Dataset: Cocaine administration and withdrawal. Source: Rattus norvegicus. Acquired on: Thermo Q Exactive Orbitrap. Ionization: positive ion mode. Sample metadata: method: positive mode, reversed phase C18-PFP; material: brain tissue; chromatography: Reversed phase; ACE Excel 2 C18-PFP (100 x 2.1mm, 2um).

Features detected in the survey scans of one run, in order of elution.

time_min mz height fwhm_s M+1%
0.76 242.2 3.4e4 3 -
0.76 417.2 3.4e4 4 -
0.76 620.0 8.7e4 2 30
0.76 229.3 5.8e4 3 -
0.76 237.1 4.8e4 3 -
0.76 221.4 3.9e4 4 -
0.77 126.0 1.2e5 2 -
0.77 342.5 8.9e4 2 -
0.77 944.6 4.0e4 4 65
0.78 190.1 1.4e5 2 -
0.78 161.2 7.3e4 3 -
0.78 218.1 3.7e4 2 -
0.78 238.1 1.1e5 5 -
0.78 219.1 6.8e4 4 -
0.78 239.1 3.5e4 6 -
0.79 266.2 1.2e5 2 -
0.79 235.2 1.0e5 2 24
0.79 596.8 7.7e4 2 31
0.79 311.2 6.3e4 4 -
0.79 137.2 4.4e4 3 -
0.80 369.9 6.9e4 2 40
0.80 564.6 4.8e4 3 -
0.80 524.5 4.5e4 2 -
0.80 277.2 4.3e4 5 -
0.80 606.6 7.8e4 2 21
0.80 562.1 7.7e4 2 35
0.80 315.0 5.1e4 3 -
0.81 189.2 4.1e4 7 -
0.81 224.1 3.8e4 10 -
0.82 428.8 6.7e4 2 -
0.82 343.1 6.5e4 9 -
0.82 248.2 3.8e4 4 -
0.82 309.0 3.7e4 2 -
0.82 811.9 3.5e4 3 -
0.82 788.6 3.3e4 2 57
0.82 602.8 7.9e4 3 25
0.82 774.8 5.1e4 3 -
0.82 678.7 4.8e4 3 -
0.83 276.2 8.5e4 2 -
0.83 990.8 8.3e4 2 30
